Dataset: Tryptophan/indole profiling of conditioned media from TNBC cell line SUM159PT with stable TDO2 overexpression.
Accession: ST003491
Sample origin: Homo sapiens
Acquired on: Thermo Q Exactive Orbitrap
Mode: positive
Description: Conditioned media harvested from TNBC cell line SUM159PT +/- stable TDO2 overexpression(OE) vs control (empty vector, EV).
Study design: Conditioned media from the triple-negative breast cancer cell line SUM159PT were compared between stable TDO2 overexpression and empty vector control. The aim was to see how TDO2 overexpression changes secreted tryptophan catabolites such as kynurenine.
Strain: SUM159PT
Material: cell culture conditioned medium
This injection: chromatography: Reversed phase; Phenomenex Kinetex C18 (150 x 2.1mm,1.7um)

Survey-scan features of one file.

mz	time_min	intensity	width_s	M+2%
179.014	3.78	1.4e6	3	-
287.888	3.78	1.4e6	4	-
215.979	3.78	1.3e6	6	32
194.021	3.78	1.3e6	5	-
203.021	3.78	1.3e6	3	-
137.000	3.78	1.3e6	3	-
200.995	3.78	1.2e6	3	-
178.990	3.78	1.1e6	3	-
190.979	3.78	1.1e6	3	-
140.951	3.78	1.1e6	5	-
140.986	3.78	1.1e6	4	-
318.886	3.78	1.0e6	4	-
150.996	3.78	1.0e6	2	-
98.961	3.78	9.1e5	4	-
124.956	3.78	8.5e5	3	-
208.039	3.78	8.3e5	7	-
112.518	3.78	7.7e5	6	-
166.991	3.78	7.4e5	9	-
180.044	3.78	7.1e5	3	-
199.015	3.78	7.0e5	3	-
200.012	3.78	6.9e5	8	-
407.755	3.78	6.7e5	2	-
155.987	3.78	6.6e5	6	-
131.035	3.78	6.5e5	6	-
112.966	3.78	6.5e5	3	-
415.260	3.78	6.5e5	2	-
83.060	3.79	9.3e7	3	-
89.507	3.79	4.2e7	3	-
98.512	3.79	3.2e7	4	-
81.520	3.79	2.2e6	1	-
116.524	3.79	2.1e6	4	-
90.008	3.79	2.0e6	2	-
99.014	3.79	1.9e6	9	-
108.023	3.79	1.1e6	7	-
126.972	3.79	9.3e5	9	-
98.014	3.79	7.7e5	41	-
95.044	3.79	7.4e5	13	-
174.953	3.81	1.7e6	7	-
199.975	3.81	1.2e6	4	-
201.975	3.81	8.8e5	4	-
154.984	3.81	8.4e5	4	-
84.057	3.81	6.5e5	4	-
241.001	3.81	6.3e5	4	-
81.520	3.82	2.3e6	2	-
83.060	3.83	1.0e8	3	-
90.507	3.83	3.6e6	4	-
144.982	3.83	2.6e6	9	42
84.081	3.83	2.2e6	12	-
97.514	3.83	2.1e6	6	-
91.504	3.83	1.5e6	3	-
199.029	3.83	1.2e6	20	-
110.025	3.83	9.6e5	8	-
77.999	3.83	7.7e5	7	-
173.030	3.83	6.6e5	13	-
280.915	3.85	7.1e5	8	-
165.983	3.85	1.0e6	7	-
98.512	3.86	2.3e7	3	-
89.507	3.86	2.1e7	2	-
282.910	3.86	5.6e6	8	9
110.519	3.86	1.8e6	6	-
83.060	3.86	8.1e7	1	-
122.547	3.86	3.1e6	1	-
83.060	3.88	6.6e7	3	-
98.512	3.89	1.8e7	2	-
89.507	3.90	1.5e7	2	-
90.526	3.90	1.5e6	14	-
89.507	3.93	1.4e7	3	-
94.045	3.93	3.4e6	10	-
90.507	3.93	1.7e6	1	-
83.060	3.93	6.8e7	4	-
122.547	3.93	2.3e6	7	-
81.520	3.93	1.4e6	6	-
90.008	3.93	8.5e5	6	-
171.034	3.93	8.3e5	18	-
76.039	3.94	1.3e6	7	-
90.506	3.94	7.1e5	3	-
110.020	3.98	8.9e7	11	-
83.060	3.98	5.8e7	3	-
139.988	3.98	5.0e6	8	-
145.035	3.98	7.1e5	26	-
118.086	3.99	1.2e6	12	-
111.039	4.02	1.4e6	16	-
83.060	4.03	4.3e7	3	-
90.526	4.03	2.0e6	5	-
102.034	4.03	1.2e7	5	-
89.507	4.03	1.1e7	2	-
143.039	4.03	2.4e6	11	-
76.039	4.03	1.6e6	12	-
115.964	4.03	7.6e5	4	-
83.060	4.06	3.7e7	1	-
111.984	4.08	1.6e6	4	-
128.951	4.09	3.7e6	6	-
169.977	4.09	3.2e6	10	-
170.096	4.09	1.1e6	49	-
115.964	4.09	8.3e5	9	-
98.512	4.10	1.8e7	3	-
102.034	4.10	9.5e6	4	-
81.520	4.12	1.2e6	4	-
83.060	4.13	3.4e7	3	-
199.988	4.13	9.1e6	12	1
158.961	4.13	7.5e6	18	1
137.987	4.13	6.7e6	13	-
128.951	4.13	4.1e6	7	-
171.993	4.13	4.0e6	11	-
186.956	4.13	3.4e6	12	-
143.040	4.13	2.4e6	5	-
227.982	4.13	2.1e6	13	-
111.984	4.13	1.8e6	6	-
118.086	4.13	1.4e6	12	-
190.993	4.13	9.5e5	13	-
162.998	4.13	9.5e5	17	8
83.060	4.14	3.1e7	1	-
81.520	4.14	1.1e6	2	-
82.537	4.14	6.6e5	12	-
83.060	4.17	2.1e7	5	-
98.512	4.17	1.8e7	1	-
102.034	4.17	6.8e6	5	-
154.990	4.18	2.7e7	10	-
143.040	4.18	1.9e6	10	-
98.512	4.19	1.9e7	2	-
111.984	4.21	1.4e6	3	-
97.514	4.22	1.1e6	23	-
98.512	4.23	1.9e7	10	-
118.086	4.23	1.3e6	4	-
83.060	4.24	1.0e7	1	-
111.984	4.25	9.2e5	9	-
109.022	4.27	1.8e6	5	-
99.512	4.27	1.1e6	17	-
102.034	4.29	4.5e6	4	-
90.526	4.29	2.8e6	16	-
112.018	4.29	1.4e6	7	-
139.982	4.31	2.0e6	51	-
137.987	4.31	1.9e6	5	-
99.512	4.33	9.7e5	1	-
102.034	4.38	3.3e6	4	-
90.526	4.38	2.7e6	6	-
83.060	4.40	5.8e6	2	-
102.034	4.41	3.1e6	3	-
98.512	4.43	1.4e7	9	-
113.964	4.43	8.8e6	14	-
83.060	4.44	4.5e6	2	-
83.060	4.49	4.9e6	11	-
110.020	4.52	9.2e6	4	-
89.507	4.53	1.3e6	1	-
98.512	4.56	1.0e7	9	-
90.526	4.62	2.8e6	11	-
110.020	4.65	6.8e6	8	-
83.060	4.72	3.8e6	2	-
98.512	4.74	8.8e6	7	-
83.060	4.77	4.3e6	3	-
90.526	4.80	1.9e6	2	-
110.020	4.81	5.6e6	7	-
90.526	4.81	2.7e6	4	-
83.060	4.82	3.5e6	2	-
83.060	4.87	4.9e6	4	-
102.034	4.87	2.5e6	27	-
118.086	4.87	1.6e6	39	-
83.060	4.89	3.3e6	2	-
110.020	4.93	4.5e6	2	-
102.034	4.95	2.1e6	2	-
83.060	4.95	4.9e6	2	-
